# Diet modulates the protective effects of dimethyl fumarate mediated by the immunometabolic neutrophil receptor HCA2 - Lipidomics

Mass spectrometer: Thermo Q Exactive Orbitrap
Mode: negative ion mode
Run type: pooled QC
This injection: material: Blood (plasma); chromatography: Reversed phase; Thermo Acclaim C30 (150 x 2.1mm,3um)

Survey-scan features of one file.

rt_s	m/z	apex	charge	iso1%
162	2190.3021	7.1e5	-	-
162	466.2925	5.8e5	-	-
163	1053.6153	4.4e5	-	-
168	344.9973	3.9e5	-	-
168	300.0039	2.7e5	-	-
169	492.3085	4.0e5	-	-
173	341.9985	2.4e5	-	-
175	305.2477	8.1e5	1	23
175	597.3039	7.9e5	1	36
175	401.0855	6.4e5	-	-
175	337.2047	5.7e5	-	-
175	1153.6624	5.6e5	1	66
175	1135.6919	4.2e5	-	-
175	1177.6617	3.9e5	-	-
175	329.2478	3.4e5	-	-
175	682.3327	2.6e5	-	-
175	329.0461	2.5e5	-	-
175	1245.6490	2.4e5	-	-
175	405.1884	2.2e5	-	-
175	726.3208	1.5e5	-	-
175	344.0034	1.4e5	-	-
178	676.3043	4.8e5	-	-
178	839.3263	2.3e5	-	-
181	1172.6402	4.2e5	-	-
184	584.2986	7.5e5	-	-
187	1049.6778	8.4e5	-	-
187	481.2561	7.8e5	-	-
187	530.3020	7.5e5	-	-
187	1624.9937	6.5e5	1	141
187	2120.3180	5.8e5	-	-
187	1666.9672	4.4e5	-	-
187	532.2996	3.5e5	-	-
192	1111.6915	7.6e5	-	-
192	556.3398	7.6e5	-	-
195	512.3611	8.3e5	-	-
195	502.2929	5.4e5	-	-
198	556.3171	6.0e5	-	-
198	1162.7240	5.5e5	-	-
198	1745.0108	3.8e5	1	107
200	698.3905	5.1e5	-	-
200	484.3304	4.0e5	-	-
203	702.3198	5.4e5	-	-
203	1291.6543	3.8e5	-	-
203	585.3591	3.5e5	-	-
203	2103.2762	3.3e5	1	46
203	546.2802	2.2e5	-	-
203	553.3246	1.4e5	-	-
206	2014.2199	3.5e5	1	122
206	1973.2032	1.2e5	-	-
206	676.3044	1.2e5	-	-
208	653.4052	6.3e5	1	38
208	1882.1441	5.7e5	1	93
208	1970.1963	4.9e5	1	92
208	1926.1700	4.9e5	1	96
208	524.3349	4.7e5	1	24
208	464.3134	3.9e5	-	-
208	307.2635	2.2e5	-	-
208	728.3361	1.5e5	-	-
208	661.3528	7.7e4	-	-
208	636.3875	6.4e4	-	-
211	1794.0946	6.3e5	1	90
211	1838.1186	5.6e5	1	107
211	1750.0691	5.3e5	1	98
211	691.3976	1.9e5	-	-
211	702.4304	9.3e4	-	-
211	796.3240	6.0e4	-	-
214	1706.0430	5.5e5	1	85
214	1662.0170	4.3e5	1	96
214	504.3090	1.7e5	1	33
214	594.3400	1.1e5	-	-
214	662.3268	8.0e4	-	-
214	344.0043	6.2e4	-	-
214	562.3140	5.8e4	-	-
214	676.1619	5.3e4	1	56
214	377.2457	4.1e4	-	-
217	436.2828	6.5e5	1	22
217	1617.9904	3.6e5	1	87
217	1573.9641	2.9e5	1	80
217	622.3336	2.8e5	1	41
217	690.3211	1.5e5	1	44
217	463.2902	7.3e4	-	-
217	826.2963	5.6e4	-	-
220	602.1620	7.0e5	1	40
220	1229.3309	4.0e5	1	75
220	1529.9399	2.1e5	1	83
220	494.2888	1.9e5	-	-
220	674.1838	1.6e5	1	40
220	674.2193	1.5e5	1	46
220	269.2483	1.5e5	1	24
220	413.3056	1.4e5	-	-
220	658.1726	1.3e5	1	39
220	1485.9135	1.3e5	1	69
220	758.3086	8.9e4	-	-
220	818.1240	8.8e4	-	-
220	586.1665	6.2e4	1	38
220	1227.3336	5.9e4	1	74
220	672.1213	5.4e4	-	-
220	598.3731	5.3e4	-	-
220	1245.3258	4.9e4	-	-
220	650.1397	4.8e4	-	-
220	632.1726	4.4e4	-	-
220	1290.3899	4.1e4	-	-
220	511.1586	3.8e4	-	-
220	526.1816	3.7e4	-	-
222	682.1496	3.5e5	1	40
222	750.1372	2.4e5	1	40
222	466.2941	1.5e5	-	-
222	524.2992	9.3e4	-	-
222	1441.8865	8.8e4	1	77
222	568.1770	7.8e4	1	43
222	636.1436	6.9e4	-	-
222	624.1440	6.9e4	-	-
222	540.1613	6.0e4	-	-
222	600.1667	5.2e4	-	-
222	547.9566	4.8e4	-	-
222	585.1584	4.6e4	-	-
222	886.1104	4.5e4	-	-
222	959.1662	4.4e4	-	-
222	541.1664	4.4e4	-	-
222	732.1325	4.1e4	-	-
222	692.1315	3.9e4	-	-
225	557.1081	4.8e5	1	32
225	485.0688	4.5e5	-	-
225	580.3619	4.3e5	1	37
225	520.3409	2.8e5	1	37
225	462.2989	2.1e5	-	-
225	667.3080	2.1e5	-	-
225	271.2276	9.3e4	-	-
225	1397.8607	6.1e4	1	61
225	520.3051	4.7e4	-	-
228	680.0562	3.8e5	-	-
228	696.4513	2.2e5	-	-
228	489.2777	1.6e5	-	-
228	489.3063	1.1e5	-	-
228	313.2381	4.0e4	-	-
230	535.3998	2.4e5	1	45
230	1137.5250	2.3e5	1	96
230	618.3770	2.0e5	1	37
230	424.2854	1.9e5	-	-
230	558.3562	1.8e5	-	-
230	694.4292	1.7e5	-	-
230	295.2638	1.2e5	-	-
230	297.2430	7.5e4	-	-
233	772.3239	6.1e5	-	-
233	1363.6730	4.7e5	1	59
233	327.2325	4.1e5	-	-
233	840.3113	3.0e5	-	-
233	865.5111	2.0e5	-	-
233	626.3203	1.7e5	-	-
233	680.3758	1.4e5	-	-
233	405.1891	1.4e5	-	-
233	718.3529	1.1e5	-	-
233	706.3429	8.2e4	-	-
233	393.3007	5.8e4	-	-
233	481.3310	4.3e4	-	-
235	1296.6891	5.6e5	1	36
235	361.1629	2.7e5	-	-
235	644.3932	1.6e5	-	-
235	1432.6659	1.4e5	-	-
235	935.3466	1.4e5	-	-
235	976.2884	1.0e5	-	-
235	1243.6708	7.7e4	-	-
236	1821.0526	4.5e5	-	-
236	1888.0398	2.6e5	-	-
236	1271.7257	1.7e5	-	-
238	1081.6964	5.8e5	1	61
238	2797.7666	5.8e5	1	166
238	2342.3978	4.6e5	1	115
238	2866.7448	4.2e5	-	-
238	522.3195	3.5e5	-	-
238	1605.0564	3.3e5	1	121
238	1149.6825	3.0e5	-	-
238	508.3904	2.8e5	-	-
238	1673.0461	2.7e5	1	76
238	1203.7392	2.0e5	-	-
238	1174.7319	1.8e5	-	-
238	1221.6774	1.7e5	1	101
241	558.3316	7.5e5	1	25
241	1105.7398	4.4e5	1	54
241	1135.7505	3.9e5	1	67
241	509.2876	3.8e5	1	50
241	2129.4173	3.6e5	-	-
241	585.3513	2.4e5	-	-
241	1176.6957	2.4e5	-	-
241	568.7209	2.4e5	-	-
241	1659.1130	2.0e5	-	-
241	816.5392	1.8e5	-	-
241	1089.7082	1.8e5	-	-
241	1742.0348	1.8e5	1	104
241	1458.7058	1.7e5	-	-
242	1061.6766	6.6e5	1	36
242	2173.4429	5.2e5	-	-
242	1641.1018	5.0e5	1	76
242	1031.7029	4.0e5	-	-
242	867.3589	3.8e5	-	-
242	293.1754	3.2e5	-	-
242	1108.7156	2.3e5	-	-
242	698.3173	2.2e5	-	-
242	1633.0823	2.2e5	-	-
242	2197.3955	2.2e5	-	-
242	1390.7213	2.2e5	1	101
242	652.3223	1.9e5	-	-
242	1836.0330	1.8e5	-	-
242	437.2659	1.7e5	-	-
242	419.2558	1.7e5	-	-
242	1768.0435	1.5e5	-	-
242	1796.0902	1.4e5	-	-
242	339.1995	1.2e5	-	-
244	1595.0208	4.8e5	1	113
244	2051.3917	4.4e5	-	-
244	309.2790	2.6e5	-	-
244	1186.7315	2.4e5	-	-
244	1173.7291	2.3e5	-	-
244	1701.0632	1.5e5	-	-
246	1071.6605	7.3e5	1	49
246	1819.0485	6.5e5	1	91
246	1139.6473	4.1e5	1	54
246	1887.0339	2.9e5	-	-
246	1364.6781	2.8e5	-	-
246	1150.6858	2.3e5	1	72
246	1297.6907	2.1e5	-	-
246	1217.6698	1.8e5	-	-
246	626.3206	1.6e5	1	24
246	1955.0126	1.3e5	-	-
248	772.3247	6.5e5	1	37
248	548.2967	5.7e5	1	26
248	506.3249	4.5e5	-	-
248	537.4156	3.0e5	-	-
248	1207.6358	2.0e5	1	61
248	713.1303	1.8e5	-	-
248	1003.3355	1.2e5	-	-
248	570.2966	8.0e4	-	-
248	563.4328	6.5e4	-	-
248	957.3294	6.4e4	-	-
250	840.3130	3.9e5	-	-
250	279.2328	3.1e5	-	-
250	347.2202	2.2e5	-	-
250	638.4045	1.5e5	-	-
250	694.3083	1.2e5	1	42
250	762.2966	9.7e4	-	-
250	752.2605	7.7e4	-	-
250	578.3831	7.4e4	-	-
250	349.2419	7.1e4	-	-
250	473.2829	6.1e4	-	-
250	720.3115	6.0e4	-	-
250	721.3286	5.6e4	-	-
250	409.3117	5.1e4	-	-
250	990.5591	4.4e4	-	-
251	908.3012	2.6e5	1	34
251	976.2886	1.9e5	-	-
251	1044.2768	1.2e5	1	45
251	620.3939	7.9e4	1	41
251	1093.3041	6.2e4	-	-
251	966.2601	5.7e4	-	-
251	1020.3159	5.5e4	-	-
251	857.3041	4.5e4	-	-
251	992.2634	4.4e4	-	-
251	924.2749	4.2e4	-	-
251	888.2356	4.2e4	-	-
251	925.2875	3.9e4	-	-
251	1205.6689	3.8e4	1	60
253	825.1093	4.2e5	1	46
253	1112.2646	7.0e4	-	-
253	797.1147	6.7e4	-	-
253	560.3737	5.6e4	-	-
253	815.0806	4.0e4	1	51
253	1088.3030	4.0e4	-	-
254	398.2345	4.9e5	1	27
254	441.2038	2.0e5	1	30
256	655.1618	1.2e5	1	57
256	754.0775	4.5e4	1	56
256	645.1324	3.8e4	1	65
257	583.2584	7.7e5	1	37
257	396.2191	3.0e5	1	27
257	605.2407	2.6e5	1	32
257	859.5404	1.4e5	1	53
257	627.2225	1.3e5	1	39
257	649.2048	9.9e4	1	32
257	299.2599	6.0e4	-	-
257	492.3477	5.8e4	1	29
257	673.2286	5.5e4	1	35
257	552.3692	5.3e4	1	29
259	589.4495	1.5e5	1	38
259	329.2497	8.9e4	1	21
259	467.3155	4.6e4	1	36
259	873.5196	4.2e4	1	55
259	611.4325	3.7e4	1	40
260	522.3230	1.5e5	1	27
262	481.3007	3.3e5	1	33
262	724.4864	1.8e5	1	43
262	491.3244	9.4e4	1	30
262	922.3186	7.4e4	1	41
262	1058.2942	5.2e4	-	-
262	507.3492	4.9e4	-	-
262	535.3499	4.8e4	1	38
263	464.3161	6.6e5	1	24
263	494.3636	4.6e5	1	30
263	554.3849	4.3e5	1	29
263	463.2907	3.4e5	1	24
263	650.3683	2.0e5	1	30
263	718.3561	1.6e5	1	37
263	981.1345	1.5e5	1	60
263	297.2808	1.2e5	1	18
263	786.3438	1.1e5	1	32
263	854.3316	8.0e4	1	36
263	990.3063	7.0e4	1	40
263	998.1242	6.5e4	1	36
263	532.3040	5.7e4	-	-
263	485.0706	5.6e4	-	-
263	622.3730	4.7e4	1	33
263	971.1059	4.3e4	1	56
263	1126.2805	3.6e4	-	-
263	690.3608	3.6e4	1	32
265	467.3758	1.6e5	1	27
265	313.0796	9.4e4	-	-
265	727.1372	8.2e4	1	54
265	489.3584	7.6e4	1	21
265	754.1561	7.3e4	1	52
265	737.1665	6.9e4	1	63
265	781.1929	5.3e4	1	71
265	297.0481	5.0e4	-	-
267	494.3277	5.6e4	1	21
267	524.3378	5.6e4	-	-
267	974.5690	5.2e4	1	78
267	1045.6768	3.8e4	-	-
269	466.3327	2.8e5	1	29
269	722.4660	7.0e4	1	39
269	367.2867	5.5e4	1	23
271	776.5186	9.7e4	1	50
271	1283.6479	5.0e4	1	64
271	511.3485	4.6e4	1	33
272	447.3497	9.3e4	1	30
272	469.3316	4.7e4	-	-
274	648.4730	2.9e5	1	36
274	694.4789	1.2e5	1	43
274	569.3045	6.0e4	1	33
274	670.4499	5.9e4	1	42
274	452.2805	5.8e4	1	24
274	684.4502	5.7e4	1	37
275	591.4661	1.8e5	1	36
275	423.3288	1.3e5	1	33
275	613.4484	4.9e4	1	39
277	1332.7331	9.9e4	1	74
278	477.3061	7.6e5	1	32
278	703.5084	4.1e4	-	-
280	463.2906	2.5e5	1	31
280	1165.6890	1.0e5	1	74
280	545.2941	6.7e4	1	37
280	696.4640	4.3e4	1	49
280	485.3394	4.2e4	-	-
280	478.2952	4.1e4	-	-
280	562.2847	3.7e4	-	-
281	655.4245	6.4e5	1	44
281	449.3652	2.0e5	1	30
281	588.8997	2.0e5	1	15
281	967.5756	1.5e5	1	58
281	323.2213	1.3e5	-	-
281	929.5834	1.3e5	1	62
281	994.5947	1.1e5	1	54
281	471.3474	1.0e5	1	37
281	656.8878	9.2e4	1	15
281	413.3649	9.2e4	-	-
281	340.2119	7.5e4	-	-
281	533.4569	6.9e4	-	-
281	665.3582	5.5e4	1	47
281	632.4771	5.4e4	1	51
281	751.9227	5.4e4	-	-
281	670.9035	4.9e4	-	-
281	678.4827	4.8e4	-	-
281	564.9376	4.8e4	-	-
281	578.8712	4.7e4	-	-
281	977.6049	4.6e4	1	56
281	646.8594	4.6e4	-	-
281	527.1847	4.5e4	-	-
281	459.1971	4.4e4	-	-
281	724.8758	3.9e4	-	-
281	632.9261	3.8e4	-	-
284	355.1593	3.7e5	-	-
284	520.9117	1.9e5	1	10
284	931.5973	1.0e5	1	50
284	602.9156	7.9e4	-	-
284	1027.6644	7.9e4	1	67
284	534.9276	7.3e4	1	15
284	452.9242	7.0e4	-	-
284	1203.6940	5.5e4	1	49
284	871.5769	5.4e4	1	57
284	475.3291	4.4e4	1	36
284	255.2338	4.3e4	-	-
284	601.4133	3.6e4	-	-
286	441.0891	3.4e5	1	28
286	361.1643	2.2e5	1	20
286	315.0424	2.1e5	-	-
286	293.1766	1.8e5	1	17
286	515.3310	1.3e5	1	26
286	1249.6950	1.1e5	1	60
286	440.0811	9.1e4	-	-
286	473.3648	8.8e4	1	34
286	378.1543	8.0e4	-	-
286	528.3497	7.2e4	-	-
286	683.9350	6.5e4	-	-
